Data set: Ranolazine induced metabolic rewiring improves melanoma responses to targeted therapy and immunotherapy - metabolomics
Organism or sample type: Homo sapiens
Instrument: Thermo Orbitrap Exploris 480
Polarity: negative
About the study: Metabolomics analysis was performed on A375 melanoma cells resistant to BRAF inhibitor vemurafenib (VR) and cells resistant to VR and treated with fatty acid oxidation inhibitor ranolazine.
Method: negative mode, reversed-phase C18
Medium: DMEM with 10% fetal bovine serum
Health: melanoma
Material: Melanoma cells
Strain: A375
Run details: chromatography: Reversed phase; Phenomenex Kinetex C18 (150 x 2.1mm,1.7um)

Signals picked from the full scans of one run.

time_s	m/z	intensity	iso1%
173	612.385	1.0e5	-
173	715.610	1.0e5	-
173	323.220	8.9e4	-
173	93.819	8.3e4	-
173	131.035	8.2e4	-
173	743.523	8.1e4	-
173	285.083	8.1e4	-
173	134.865	7.9e4	-
173	80.917	1.2e5	-
173	98.619	1.2e5	-
173	725.532	9.8e4	-
173	161.046	8.4e4	-
174	194.049	3.5e5	-
174	635.526	3.2e5	-
174	173.046	2.5e5	-
174	811.532	2.1e5	-
174	443.260	1.5e5	-
174	707.487	8.5e4	-
174	157.087	8.3e4	-
174	375.301	7.7e4	-
174	173.082	7.5e4	-
174	98.507	6.7e4	-
174	271.119	6.6e4	-
174	200.986	6.5e4	-
174	185.118	6.2e4	-
174	114.020	1.3e5	-
174	487.400	1.1e5	-
174	417.156	1.1e5	-
174	143.108	9.3e4	-
174	185.082	7.9e4	-
174	231.087	7.1e4	-
174	128.035	7.6e4	-
174	266.151	6.8e4	-
174	361.260	5.8e4	-
174	273.134	7.0e4	-
175	389.325	3.9e5	-
175	327.254	1.7e5	-
175	242.176	8.4e4	-
175	461.203	6.7e4	-
175	309.174	6.0e4	-
175	116.035	5.9e4	-
175	759.519	5.5e5	-
175	98.619	4.1e5	-
175	761.517	2.0e5	-
175	98.731	1.9e5	-
175	245.103	1.7e5	-
175	365.164	1.6e5	-
175	389.270	1.5e5	-
175	736.492	1.4e5	-
175	673.482	1.3e5	-
175	839.564	1.2e5	-
175	365.343	1.1e5	-
175	293.179	1.1e5	-
175	613.559	1.1e5	-
175	513.355	1.1e5	-
175	84.009	1.1e5	-
175	538.377	1.1e5	-
175	469.283	1.0e5	-
175	657.532	9.9e4	-
175	172.958	9.8e4	-
175	446.242	9.0e4	-
175	97.327	8.8e4	-
175	471.262	8.3e4	-
175	279.127	7.8e4	-
175	597.528	7.5e4	-
175	797.534	6.9e4	-
175	299.150	6.9e4	-
175	229.108	6.8e4	-
175	201.077	6.8e4	-
175	597.368	6.6e4	-
175	243.124	6.6e4	-
175	269.249	6.4e4	-
175	536.406	6.4e4	-
175	571.326	6.4e4	-
175	267.233	5.0e5	16
175	597.510	1.5e5	-
175	137.941	6.8e4	-
175	99.009	6.3e4	-
175	125.900	5.7e4	-
175	485.348	9.3e4	-
175	579.357	7.9e4	-
175	201.958	6.0e4	-
175	201.113	5.9e4	-
175	525.202	5.6e4	-
176	171.067	2.2e5	-
176	157.051	1.3e5	-
176	381.338	1.1e5	-
176	227.093	5.0e4	-
177	75.009	1.3e5	-
177	365.228	1.0e5	-
177	257.139	5.9e4	-
177	127.040	5.6e4	-
177	78.986	5.6e4	-
177	239.060	5.4e4	-
177	429.213	4.0e5	28
177	98.619	3.6e5	-
177	441.263	3.3e5	27
177	329.288	1.6e5	-
177	377.299	1.3e5	-
177	468.282	1.3e5	-
177	97.328	8.6e4	-
177	455.211	8.1e4	-
177	402.294	7.9e4	-
177	343.267	7.8e4	-
177	891.578	7.3e4	-
177	743.524	7.2e4	-
177	240.077	7.1e4	-
177	125.900	5.9e4	-
177	849.668	5.9e4	-
177	171.048	5.9e4	-
177	100.004	5.1e4	-
177	377.290	1.6e5	29
177	135.945	1.3e5	-
177	269.212	5.6e4	-
177	102.957	5.3e4	-
177	158.082	5.1e4	-
177	194.906	7.5e4	-
177	185.082	6.8e4	-
177	850.554	6.5e4	-
177	669.298	6.4e4	-
178	401.291	3.7e5	-
178	392.309	2.2e5	-
178	132.900	1.7e5	-
178	535.403	1.3e5	-
178	403.325	1.1e5	-
178	487.268	5.4e4	-
178	312.299	5.4e4	-
178	199.170	5.2e4	-
178	127.001	3.0e5	-
178	379.262	5.1e4	-
178	341.197	1.0e5	-
178	539.326	6.1e4	-
178	136.991	5.0e4	-
178	311.296	2.2e5	-
178	97.328	6.9e4	-
178	718.530	6.5e4	-
178	389.257	5.4e4	-
179	849.550	1.3e5	-
179	196.028	1.2e5	-
179	538.387	7.7e4	-
179	118.918	7.0e4	-
179	641.573	6.9e4	-
179	331.264	4.1e5	31
179	875.565	7.5e4	-
179	119.035	5.4e4	-
180	97.323	1.3e5	-
180	98.619	1.1e5	-
180	365.231	1.0e5	-
180	390.278	6.7e4	-
180	91.312	5.9e4	-
180	227.399	3.3e5	-
180	160.937	5.8e4	-
180	74.025	5.5e4	-
180	112.999	5.0e4	-
180	128.010	6.1e5	-
180	168.989	7.8e4	-
181	468.282	1.3e5	-
181	457.226	1.1e5	-
181	73.030	9.4e4	-
181	399.252	8.7e4	-
181	755.527	7.6e4	-
181	784.513	7.0e4	-
181	431.200	6.7e4	-
181	506.289	6.5e4	-
181	424.274	6.4e4	-
181	876.569	5.8e4	-
181	466.310	5.5e4	-
181	395.293	5.4e4	-
181	719.487	5.1e4	-
181	134.047	5.1e4	-
181	405.304	5.0e4	-
181	341.270	2.1e5	-
181	871.570	9.9e4	-
181	618.485	6.6e4	-
181	222.125	5.9e4	-
181	571.326	7.0e4	-
182	126.965	5.9e4	-
182	277.184	5.2e4	-
182	915.588	1.9e5	35
182	97.328	8.0e4	-
182	731.437	7.9e4	-
182	366.222	7.5e4	-
182	912.569	6.4e4	-
182	237.098	5.8e4	-
182	450.297	5.7e4	-
182	259.013	5.5e4	-
182	542.301	5.4e4	-
182	848.665	9.4e4	-
183	669.401	1.2e5	53
183	728.524	6.2e4	-
183	683.417	6.3e5	47
183	661.369	1.5e5	-
183	142.020	9.4e4	-
183	377.300	8.9e4	-
183	742.334	8.0e4	-
183	111.000	7.7e4	-
184	143.991	1.2e5	-
184	357.280	7.6e4	-
184	118.927	5.1e5	-
184	659.372	4.6e5	41
